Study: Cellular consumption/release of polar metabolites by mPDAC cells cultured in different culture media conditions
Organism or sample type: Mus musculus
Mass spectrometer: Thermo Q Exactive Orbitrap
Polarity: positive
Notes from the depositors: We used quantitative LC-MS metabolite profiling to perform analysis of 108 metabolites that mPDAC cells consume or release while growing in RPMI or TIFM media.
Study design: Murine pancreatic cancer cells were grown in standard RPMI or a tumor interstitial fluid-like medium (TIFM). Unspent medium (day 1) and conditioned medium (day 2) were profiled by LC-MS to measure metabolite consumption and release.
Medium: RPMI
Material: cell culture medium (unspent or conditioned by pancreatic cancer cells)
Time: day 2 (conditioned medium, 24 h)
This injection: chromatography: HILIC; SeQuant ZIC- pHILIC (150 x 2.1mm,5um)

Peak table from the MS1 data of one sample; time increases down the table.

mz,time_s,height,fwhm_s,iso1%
97.533,113,3.3e5,22,-
92.304,113,3.2e5,19,-
264.963,113,3.1e5,21,-
125.920,113,3.1e5,15,-
395.816,113,3.0e5,11,-
74.852,113,3.0e5,9,-
108.151,113,2.9e5,19,-
113.241,113,2.8e5,20,-
479.321,113,2.8e5,8,-
191.674,113,2.7e5,8,-
90.458,113,2.1e5,11,-
898.610,114,6.9e5,16,-
858.771,114,6.6e5,21,-
854.739,114,6.3e5,14,-
336.327,114,6.1e5,16,-
88.519,114,5.8e5,16,-
832.763,114,5.5e5,16,-
894.701,114,5.4e5,25,-
424.001,114,5.3e5,15,-
91.297,114,4.6e5,15,-
942.635,114,4.6e5,12,-
159.476,114,4.6e5,21,-
784.722,114,4.4e5,21,-
806.664,114,4.4e5,11,-
923.727,114,4.4e5,13,-
360.180,114,4.1e5,22,-
819.675,114,4.0e5,11,-
136.105,114,3.7e5,15,-
350.420,114,3.7e5,22,-
516.391,114,3.6e5,6,-
405.322,114,3.5e5,16,-
130.864,114,3.5e5,21,-
287.220,114,3.4e5,17,-
734.570,114,3.3e5,9,-
162.562,114,3.2e5,26,-
149.338,114,3.2e5,20,-
144.158,114,3.2e5,21,-
86.850,114,3.1e5,12,-
232.650,114,3.1e5,14,-
469.394,114,3.0e5,16,-
486.422,114,2.8e5,5,-
399.252,114,2.7e5,13,-
751.622,114,2.5e5,12,-
86.032,114,2.2e5,9,-
421.285,115,5.5e5,10,-
408.369,115,5.5e5,21,-
487.406,115,5.4e5,20,-
897.720,115,5.4e5,23,-
91.407,115,5.3e5,15,-
758.568,115,5.3e5,15,-
865.329,115,5.3e5,21,-
662.502,115,5.2e5,19,-
830.686,115,4.9e5,16,-
386.327,115,4.6e5,13,-
650.543,115,4.6e5,13,-
88.741,115,4.6e5,23,-
424.008,115,4.3e5,20,-
356.372,115,4.2e5,11,-
256.782,115,4.2e5,12,-
79.510,115,4.2e5,27,-
184.731,115,4.1e5,26,-
216.329,115,3.9e5,11,-
91.296,115,3.5e5,13,-
197.556,115,3.5e5,20,-
289.274,115,3.4e5,19,-
168.776,115,3.3e5,21,-
89.217,115,3.0e5,17,-
119.328,115,2.8e5,21,-
93.018,115,2.7e5,10,-
925.743,116,5.0e5,22,-
753.790,116,4.6e5,14,-
190.050,116,4.5e5,29,-
728.586,116,4.4e5,21,-
294.445,116,4.3e5,13,-
350.414,116,4.3e5,24,-
91.520,116,4.0e5,20,-
468.391,116,3.9e5,24,-
271.363,116,3.5e5,13,-
483.409,116,3.4e5,15,-
158.611,116,3.2e5,17,-
221.040,116,3.2e5,23,-
116.017,116,3.1e5,9,-
437.018,116,3.0e5,16,-
388.343,116,2.9e5,18,-
152.945,116,2.6e5,26,-
121.251,116,2.6e5,19,-
604.442,117,5.5e5,6,-
669.548,117,5.1e5,9,-
357.301,117,5.0e5,15,-
159.594,117,4.7e5,21,-
439.421,117,4.6e5,21,-
464.335,117,4.0e5,12,-
676.699,117,3.7e5,7,-
216.327,117,3.6e5,21,-
107.608,117,3.4e5,15,-
692.496,117,3.4e5,8,-
94.785,117,3.2e5,14,-
92.482,117,3.2e5,19,-
548.408,117,3.2e5,6,-
150.226,117,3.1e5,10,-
